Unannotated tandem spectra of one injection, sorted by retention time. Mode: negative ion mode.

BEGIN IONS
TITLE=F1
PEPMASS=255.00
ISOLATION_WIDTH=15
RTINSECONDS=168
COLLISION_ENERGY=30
102.99 415
103.99 66
104.99 88
118.96 545
120.96 61
130.98 330
132.98 218
146.96 999
164.94 131
174.95 371
176.96 72
192.93 325
204.95 183
206.95 111
210.90 127
220.93 563
222.93 78
232.95 406
234.94 78
244.04 95
248.92 204
255.23 68
END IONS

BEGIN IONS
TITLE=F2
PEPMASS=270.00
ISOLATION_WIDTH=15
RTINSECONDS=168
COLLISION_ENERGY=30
118.96 392
120.96 60
130.98 83
132.98 129
146.96 999
160.98 51
174.96 519
192.93 137
206.95 40
220.93 243
234.94 46
248.92 264
END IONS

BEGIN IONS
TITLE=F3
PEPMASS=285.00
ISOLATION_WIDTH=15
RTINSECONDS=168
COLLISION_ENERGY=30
68.99 73
102.99 90
118.96 245
120.96 117
130.98 254
132.98 183
146.96 999
158.98 119
160.98 109
174.95 559
183.04 315
220.93 115
229.05 69
236.90 78
239.03 193
248.92 90
250.92 97
252.98 149
257.05 216
262.94 66
282.11 75
285.04 75
END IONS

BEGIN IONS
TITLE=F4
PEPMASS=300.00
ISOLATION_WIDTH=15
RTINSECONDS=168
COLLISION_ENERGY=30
57.03 84
118.96 153
120.96 141
125.02 820
126.03 58
146.96 999
148.96 146
149.02 62
151.00 106
151.04 104
174.95 685
175.04 138
177.02 88
183.01 97
189.06 60
199.04 104
217.05 68
250.92 106
278.92 161
285.04 404
286.05 149
299.09 167
END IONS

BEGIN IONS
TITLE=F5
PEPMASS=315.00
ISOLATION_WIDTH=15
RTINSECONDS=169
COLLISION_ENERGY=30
146.96 146
183.01 516
220.93 129
235.04 193
236.91 198
250.92 144
251.03 786
252.04 616
252.92 124
256.04 139
264.90 172
266.90 184
267.07 287
278.92 238
280.92 131
294.90 231
296.03 280
306.92 161
311.06 999
312.06 263
313.11 721
314.11 137
END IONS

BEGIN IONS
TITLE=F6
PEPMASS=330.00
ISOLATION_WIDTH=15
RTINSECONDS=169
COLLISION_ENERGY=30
68.99 999
146.96 44
166.99 655
192.93 42
250.92 45
266.90 51
278.92 97
279.92 42
280.92 66
294.90 91
306.91 128
308.91 56
322.89 76
END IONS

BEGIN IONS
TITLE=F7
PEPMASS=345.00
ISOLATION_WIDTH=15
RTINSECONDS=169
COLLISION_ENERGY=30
118.96 357
146.96 839
174.96 222
190.97 220
196.94 326
220.93 453
250.92 581
262.94 309
266.90 623
278.92 999
280.92 272
290.94 450
292.93 321
294.90 840
296.89 295
306.91 643
308.91 307
310.92 390
318.93 314
322.89 672
328.90 305
334.91 606
END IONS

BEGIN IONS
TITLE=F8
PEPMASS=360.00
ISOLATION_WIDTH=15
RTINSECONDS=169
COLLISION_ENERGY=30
118.97 295
132.98 278
146.96 921
174.96 507
178.95 231
204.95 508
206.95 595
220.93 311
222.92 228
234.94 220
250.92 583
264.90 310
266.90 365
278.92 773
282.88 222
294.90 424
306.91 999
310.87 233
322.89 278
334.91 820
336.91 263
354.86 538
END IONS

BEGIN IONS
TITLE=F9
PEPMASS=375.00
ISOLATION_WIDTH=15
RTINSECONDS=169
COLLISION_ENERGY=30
118.96 245
130.98 164
146.96 931
148.96 204
174.96 265
192.93 173
194.93 212
216.97 198
218.99 250
220.93 403
222.92 196
250.92 166
266.90 662
278.92 152
282.95 166
294.90 999
306.92 154
322.89 381
335.06 271
350.89 633
362.90 143
366.88 144
END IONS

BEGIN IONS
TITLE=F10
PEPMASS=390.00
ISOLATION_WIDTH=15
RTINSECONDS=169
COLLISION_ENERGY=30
87.01 127
102.99 249
118.97 205
130.98 409
146.96 999
174.96 687
204.95 170
206.95 123
220.93 244
222.93 137
232.95 464
248.92 260
250.92 117
260.94 250
266.90 189
294.90 204
310.87 140
322.89 205
350.89 309
354.86 149
378.88 133
382.86 143
END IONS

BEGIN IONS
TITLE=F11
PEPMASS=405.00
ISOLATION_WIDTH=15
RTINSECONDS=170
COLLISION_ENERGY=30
68.99 141
85.50 53
91.76 77
95.14 50
118.97 263
130.98 75
132.98 84
134.29 59
146.96 999
146.99 104
148.96 209
174.96 564
196.18 64
220.93 280
223.94 65
248.92 277
250.92 61
276.92 293
294.90 80
322.90 69
356.87 75
382.86 77
END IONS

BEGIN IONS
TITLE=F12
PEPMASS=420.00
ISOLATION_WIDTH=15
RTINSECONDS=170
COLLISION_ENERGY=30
62.72 92
63.28 106
68.99 155
85.81 88
91.76 211
94.26 97
102.32 79
103.95 101
118.96 185
130.98 109
146.96 999
146.99 150
148.96 352
174.95 816
231.14 111
296.95 171
366.88 151
380.88 141
END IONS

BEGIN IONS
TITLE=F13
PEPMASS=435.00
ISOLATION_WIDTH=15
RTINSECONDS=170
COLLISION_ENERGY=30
54.39 119
54.41 101
66.49 107
68.99 107
110.13 113
112.00 101
116.07 311
118.97 177
141.11 111
146.96 999
147.37 109
147.38 122
147.77 111
174.96 546
179.09 822
206.11 136
292.02 132
382.86 290
422.83 129
434.22 344
END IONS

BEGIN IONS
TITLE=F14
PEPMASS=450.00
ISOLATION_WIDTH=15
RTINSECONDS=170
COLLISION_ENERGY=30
56.51 312
57.34 280
58.13 297
59.19 269
68.99 305
70.41 275
83.90 286
100.66 312
118.96 319
128.35 328
146.96 999
174.96 625
267.86 362
394.85 379
400.84 476
END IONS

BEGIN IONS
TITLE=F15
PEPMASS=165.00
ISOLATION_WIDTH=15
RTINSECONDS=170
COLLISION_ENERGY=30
68.99 999
118.96 49
132.98 57
161.02 91
END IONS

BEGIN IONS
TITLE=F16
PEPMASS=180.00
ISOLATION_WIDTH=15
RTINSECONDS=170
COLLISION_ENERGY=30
111.08 106
118.96 577
146.96 999
150.94 54
154.95 122
168.95 75
174.95 68
178.93 43
END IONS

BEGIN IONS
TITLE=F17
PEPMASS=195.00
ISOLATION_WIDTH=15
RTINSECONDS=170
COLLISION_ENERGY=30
74.99 315
89.01 175
90.97 485
104.99 308
118.96 400
135.01 166
148.96 534
150.94 716
150.96 200
160.98 363
162.98 231
164.94 999
168.95 866
168.96 610
172.98 197
176.96 462
178.93 669
178.95 294
180.97 235
182.96 302
188.97 148
190.92 192
END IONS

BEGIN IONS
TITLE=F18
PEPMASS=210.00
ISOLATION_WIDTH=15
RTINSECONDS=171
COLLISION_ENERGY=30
74.99 67
102.99 71
104.99 68
118.96 135
134.96 82
144.01 157
148.96 78
152.97 175
160.57 98
162.95 101
162.98 59
164.94 162
176.96 195
178.95 141
180.96 999
181.97 181
182.96 226
188.97 83
192.93 123
196.94 95
197.99 71
204.03 112
END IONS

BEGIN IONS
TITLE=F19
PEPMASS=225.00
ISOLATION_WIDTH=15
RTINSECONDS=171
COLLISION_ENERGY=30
74.99 54
102.99 97
104.99 49
118.96 152
130.98 48
132.98 61
146.96 80
150.94 43
164.94 125
168.95 57
176.96 196
178.93 268
178.95 88
190.97 62
192.93 201
194.93 44
196.94 999
197.94 58
198.94 55
204.95 151
220.93 43
224.94 101
END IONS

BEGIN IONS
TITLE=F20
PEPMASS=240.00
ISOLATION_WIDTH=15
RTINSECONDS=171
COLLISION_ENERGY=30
74.99 241
89.01 205
102.99 669
118.96 652
130.98 568
132.98 501
146.96 564
164.94 232
176.96 572
178.95 257
183.04 424
190.97 259
192.93 761
194.93 211
196.94 549
204.95 999
206.95 466
210.96 320
216.97 294
218.97 465
220.93 415
232.95 233
END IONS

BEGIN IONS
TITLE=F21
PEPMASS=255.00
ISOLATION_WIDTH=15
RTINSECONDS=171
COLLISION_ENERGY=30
102.99 382
104.98 98
118.96 578
120.96 67
130.98 304
132.98 278
146.96 999
160.98 82
164.94 127
174.95 370
176.96 84
192.93 313
204.95 208
206.95 145
210.90 102
220.93 606
222.93 58
232.95 366
233.95 70
234.94 61
248.92 175
255.23 87
END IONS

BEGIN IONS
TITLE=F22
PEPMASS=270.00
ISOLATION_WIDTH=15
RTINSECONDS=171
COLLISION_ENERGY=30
118.96 368
120.96 64
130.98 59
132.98 153
146.96 999
160.98 51
174.96 485
192.93 151
220.93 241
234.94 47
248.92 245
END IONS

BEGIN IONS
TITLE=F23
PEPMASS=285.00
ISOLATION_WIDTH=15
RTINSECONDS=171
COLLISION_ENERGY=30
68.99 96
118.96 226
120.96 131
130.98 241
132.98 214
146.96 999
158.98 102
160.98 150
166.99 90
174.95 585
183.04 307
211.04 97
220.93 115
224.98 102
229.05 70
239.03 178
243.03 75
248.92 73
252.98 128
257.05 246
280.97 69
282.11 134
END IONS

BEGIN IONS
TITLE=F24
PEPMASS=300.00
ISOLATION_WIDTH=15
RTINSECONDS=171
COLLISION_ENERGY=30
57.03 68
68.99 81
118.96 198
120.96 128
125.02 588
146.96 999
148.96 223
151.00 71
151.04 62
174.96 744
175.04 94
177.02 59
183.01 104
217.05 54
220.93 58
243.03 56
250.92 90
269.05 78
278.92 163
285.04 394
286.05 237
299.10 176
END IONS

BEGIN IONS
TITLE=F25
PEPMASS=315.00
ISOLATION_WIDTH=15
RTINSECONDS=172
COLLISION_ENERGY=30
146.96 277
174.96 120
183.01 736
192.93 117
220.93 127
231.05 206
236.91 238
250.92 183
259.04 159
264.90 114
266.90 208
275.04 119
277.05 603
278.92 360
280.92 254
294.90 199
298.87 123
306.92 235
308.91 161
311.06 208
313.11 999
314.12 128
END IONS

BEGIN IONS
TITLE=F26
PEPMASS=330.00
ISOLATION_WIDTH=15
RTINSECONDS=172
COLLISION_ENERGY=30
68.99 999
146.96 45
166.99 592
250.92 50
266.90 45
278.92 123
280.92 50
294.90 51
306.91 89
322.89 58
END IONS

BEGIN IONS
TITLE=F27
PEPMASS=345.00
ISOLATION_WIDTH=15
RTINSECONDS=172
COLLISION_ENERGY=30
68.99 339
118.96 496
146.96 942
176.95 457
183.01 558
196.94 508
220.93 741
238.91 321
250.92 536
252.92 296
262.94 534
266.90 882
278.92 735
280.92 560
294.90 913
306.91 999
308.91 351
322.89 630
324.89 467
326.87 286
334.91 554
341.14 462
END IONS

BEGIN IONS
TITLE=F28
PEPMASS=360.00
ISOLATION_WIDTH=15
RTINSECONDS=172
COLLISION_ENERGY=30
68.99 205
118.96 332
146.96 979
174.96 281
176.96 239
178.95 190
204.95 492
206.95 466
222.93 227
234.94 288
238.91 214
250.92 377
266.90 378
278.92 941
294.90 458
306.91 999
322.89 318
326.87 275
334.91 889
350.89 468
354.86 276
356.86 263
END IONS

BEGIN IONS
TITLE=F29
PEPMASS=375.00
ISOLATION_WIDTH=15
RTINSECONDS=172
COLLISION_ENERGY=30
82.96 237
102.99 154
118.97 196
130.98 197
146.96 611
148.96 273
174.96 392
194.93 289
216.97 159
218.99 245
220.93 350
222.92 221
238.91 261
246.91 170
250.92 166
266.90 626
278.92 181
294.90 999
306.92 225
311.97 144
322.89 667
350.89 499
END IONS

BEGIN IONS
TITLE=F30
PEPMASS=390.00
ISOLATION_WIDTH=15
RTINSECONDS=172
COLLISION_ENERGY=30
68.99 209
87.01 149
102.99 261
118.96 212
130.98 494
132.98 160
146.96 999
148.96 153
174.96 684
204.95 281
220.93 305
232.95 424
234.95 141
248.92 183
252.98 175
260.94 248
266.91 180
294.89 443
322.89 190
350.89 255
378.88 251
382.86 143
END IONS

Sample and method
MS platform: Thermo Q Exactive Orbitrap
Run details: material: small molecule standard mixes; run type: standard; method: negative ion mode, C18 reversed phase; sample source: standards (STD); chromatography: Reversed phase; Thermo Hypersil GOLD aQ C18 (100 x 2.1mm,1.9um); pulldowngroup: standards
Study: The native small molecule interaction landscape of transcription factors and essential enzymes in E. coli
